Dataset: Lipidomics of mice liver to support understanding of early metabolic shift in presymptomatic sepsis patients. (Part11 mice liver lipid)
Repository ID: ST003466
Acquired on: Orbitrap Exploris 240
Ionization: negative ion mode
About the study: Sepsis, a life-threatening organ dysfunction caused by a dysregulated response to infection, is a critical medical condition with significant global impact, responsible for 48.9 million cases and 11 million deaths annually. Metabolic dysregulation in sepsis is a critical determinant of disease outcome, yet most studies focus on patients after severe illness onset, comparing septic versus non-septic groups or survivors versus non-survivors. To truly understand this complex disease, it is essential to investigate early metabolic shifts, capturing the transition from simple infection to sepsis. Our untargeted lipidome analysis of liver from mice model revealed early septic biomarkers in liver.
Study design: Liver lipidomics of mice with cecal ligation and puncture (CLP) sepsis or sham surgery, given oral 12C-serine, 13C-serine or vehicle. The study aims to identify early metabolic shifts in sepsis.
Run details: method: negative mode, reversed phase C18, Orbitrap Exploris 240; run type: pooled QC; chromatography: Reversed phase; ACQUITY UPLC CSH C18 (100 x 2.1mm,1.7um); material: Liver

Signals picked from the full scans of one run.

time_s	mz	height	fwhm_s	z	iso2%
848	1372.167	5.2e5	7	1	46
848	1344.161	3.4e5	7	-	-
848	1188.174	2.5e5	7	-	-
848	238.932	2.0e5	12	-	-
848	249.978	1.9e5	12	-	-
848	953.121	1.8e5	4	-	-
848	1366.173	1.8e5	4	-	-
849	1089.126	1.6e6	5	1	27
849	1241.236	6.0e5	3	-	-
849	1345.161	4.8e5	6	1	-
849	995.077	4.4e5	4	-	-
849	389.077	3.4e5	7	-	-
849	842.673	3.4e5	4	1	-
849	1363.207	3.3e5	4	1	67
849	435.082	1.9e5	3	-	-
849	999.076	1.8e5	3	-	-
850	1242.237	8.0e5	3	1	106
850	997.078	4.6e5	4	-	-
850	996.078	4.5e5	4	-	-
850	1285.193	4.3e5	3	1	81
850	1283.194	2.6e5	3	-	-
850	1348.159	2.0e5	6	1	-
850	521.082	1.2e6	4	1	29
850	1143.205	4.0e5	3	-	-
850	611.133	3.6e5	3	-	-
851	1145.095	1.0e6	4	1	110
851	1144.208	4.7e5	3	1	59
851	1422.180	4.0e5	10	-	-
851	1071.167	3.1e5	5	-	-
851	1193.098	2.8e5	5	1	-
851	970.192	2.5e5	11	-	-
851	1190.235	1.8e6	5	1	66
851	1101.191	1.0e6	9	1	34
851	1056.244	7.8e5	4	-	-
851	747.136	6.0e5	6	1	-
851	1009.129	4.1e5	3	-	-
851	1041.215	3.3e5	6	1	-
851	1013.200	3.1e5	6	-	-
851	1012.128	3.0e5	3	-	-
851	1265.140	2.8e5	3	1	94
852	298.047	1.8e6	3	-	-
852	1354.192	1.7e6	14	1	86
852	1322.536	1.3e6	3	1	71
852	1347.323	1.2e6	4	1	-
852	1099.272	1.2e6	3	1	97
852	1321.536	9.9e5	3	-	-
852	1413.152	9.4e5	4	1	-
852	1323.116	9.3e5	5	1	68
852	378.918	8.7e5	64	-	-
852	1428.119	8.2e5	10	1	78
852	1334.303	8.2e5	5	1	-
852	791.143	7.9e5	4	-	-
852	203.074	7.2e5	4	-	-
852	953.232	6.9e5	4	-	-
852	201.071	6.6e5	4	-	-
852	951.233	5.5e5	5	1	-
852	507.121	5.3e5	6	-	-
852	1435.309	4.8e5	5	1	-
852	595.100	4.8e5	7	-	-
852	950.164	4.6e5	5	1	-
852	1323.591	4.5e5	3	-	-
852	1427.117	4.1e5	27	-	-
852	1314.194	3.9e5	10	1	85
852	330.588	3.8e5	3	-	-
852	330.837	3.4e5	3	-	-
852	1207.066	3.3e5	5	-	-
852	593.122	3.2e5	14	-	-
852	1354.306	3.1e5	8	1	-
852	315.058	3.0e5	4	-	-
852	227.493	2.9e5	6	-	-
852	878.142	2.9e5	12	-	-
852	729.178	2.3e5	7	-	-
853	203.087	1.4e6	5	-	-
853	1353.191	1.2e6	17	-	-
853	1322.495	1.1e6	3	-	-
853	461.116	1.1e6	4	1	21
853	299.043	9.6e5	4	-	-
853	445.084	8.5e5	4	-	-
853	927.678	8.0e5	5	1	-
853	1129.264	6.8e5	5	1	100
853	1474.125	5.5e5	5	1	71
853	1356.299	5.1e5	4	1	-
853	1039.215	4.0e5	4	-	-
853	671.099	3.9e5	4	1	-
853	878.215	3.4e5	6	-	-
853	817.159	3.0e5	7	-	-
853	949.163	3.0e5	5	-	-
853	1437.209	2.8e5	16	1	-
853	803.196	2.6e5	6	-	-
853	339.200	2.5e5	22	-	-
853	372.901	2.2e5	18	-	-
853	1473.127	2.1e5	12	-	-
853	424.911	2.0e5	7	-	-
853	1490.084	2.0e5	6	-	-
853	1270.233	5.0e5	10	-	-
853	995.664	3.8e5	5	-	-
853	805.104	3.3e5	10	-	-
853	1449.213	2.5e5	5	-	-
853	1434.317	2.3e5	5	-	-
853	1429.318	2.3e5	3	-	-
853	727.107	2.1e5	8	-	-
854	1376.246	3.3e5	3	1	-
854	1212.256	2.9e5	3	-	-
854	1175.287	2.0e5	9	-	-
855	1454.255	2.3e5	5	-	-
855	1411.213	2.5e5	3	-	-
855	641.106	2.0e5	3	-	-
855	1271.231	2.0e5	6	-	-
856	1361.207	5.0e5	12	-	-
856	1444.251	4.4e5	5	1	85
856	1243.242	3.8e5	6	1	70
856	1326.205	3.4e5	5	1	95
856	1443.264	3.0e5	8	-	-
856	1365.205	2.8e5	12	1	-
856	596.101	1.8e5	4	-	-
857	893.155	9.6e5	6	1	83
857	1363.209	6.5e5	12	-	-
857	1287.190	4.7e5	5	1	45
857	1284.195	4.5e5	11	1	-
857	1242.238	2.4e5	6	-	-
857	1320.261	2.2e5	6	-	-
857	1181.176	1.7e5	5	-	-
857	803.105	4.5e5	8	-	-
857	1143.206	3.9e5	5	1	-
857	1254.215	3.5e5	13	-	-
857	1146.204	2.6e5	4	1	-
857	1185.327	2.2e5	3	-	-
857	1405.125	1.8e5	9	1	94
858	1481.144	2.5e5	8	1	-
858	1011.200	1.8e5	5	-	-
859	1257.287	1.5e6	5	1	108
859	1186.328	3.0e5	3	1	-
859	1326.195	2.3e5	13	-	-
860	1307.276	6.2e5	4	1	-
861	1375.256	2.3e5	11	-	-
861	1343.162	4.4e5	8	-	-
862	1347.159	4.6e5	12	1	-
862	1372.168	4.1e5	10	-	-
862	1353.317	3.1e5	5	-	-
862	762.578	3.0e5	4	1	-
862	1330.211	2.6e5	3	1	98
862	646.613	2.1e5	4	-	-
862	760.607	1.6e6	4	1	16
862	705.597	1.2e6	4	1	14
862	806.596	5.0e5	4	1	-
862	1342.246	2.5e5	4	-	-
862	1384.278	2.4e5	5	1	102
862	1434.217	2.2e5	8	-	-
862	1319.263	1.9e5	7	-	-
862	1383.277	1.7e5	4	-	-
863	1453.260	2.4e5	5	-	-
863	1280.281	2.0e5	14	1	101
864	1421.176	6.0e5	8	1	-
864	1344.162	5.7e5	8	1	105
864	1425.171	5.5e5	6	1	-
864	734.591	4.7e5	3	1	-
864	1306.208	2.8e5	5	-	-
864	1373.161	2.6e5	16	1	-
864	679.582	2.5e5	3	-	-
864	210.950	1.9e5	10	-	-
864	493.242	1.8e5	6	-	-
864	856.687	4.3e5	4	1	-
864	1435.216	3.1e5	12	1	-
865	1225.226	4.3e5	3	1	77
865	1302.247	4.0e5	6	1	-
865	1224.229	3.4e5	5	-	-
865	1223.227	2.6e5	6	-	-
865	1279.280	1.7e5	10	-	-
866	1357.281	3.3e5	10	-	-
866	803.105	3.0e5	7	-	-
866	1325.200	2.9e5	7	-	-
866	368.889	2.6e5	72	-	-
866	1408.324	8.4e5	4	-	-
866	1298.220	5.5e5	12	1	-
866	875.144	5.4e5	5	1	57
866	514.893	4.6e5	47	-	-
866	951.233	3.1e5	3	1	86
866	520.910	3.0e5	5	-	-
866	1263.140	2.9e5	7	1	102
866	650.868	2.5e5	9	-	-
866	1192.098	2.5e5	7	-	-
866	206.997	2.4e5	3	-	-
866	504.864	2.1e5	53	-	-
866	1083.152	2.0e5	5	-	-
866	1090.125	1.9e5	8	-	-
866	1173.208	1.9e5	6	-	-
866	1479.203	1.7e5	7	-	-
867	1100.274	1.5e6	4	1	65
867	1233.256	1.4e6	5	1	-
867	1099.273	1.3e6	4	-	-
867	1409.326	1.3e6	4	1	94
867	203.087	1.2e6	3	-	-
867	298.047	1.1e6	4	-	-
867	1421.346	9.3e5	4	1	-
867	299.043	7.8e5	3	-	-
867	310.931	7.7e5	42	-	-
867	1173.290	7.3e5	5	1	97
867	1398.573	6.3e5	3	-	-
867	1395.122	5.9e5	3	1	-
867	1395.573	5.8e5	3	1	-
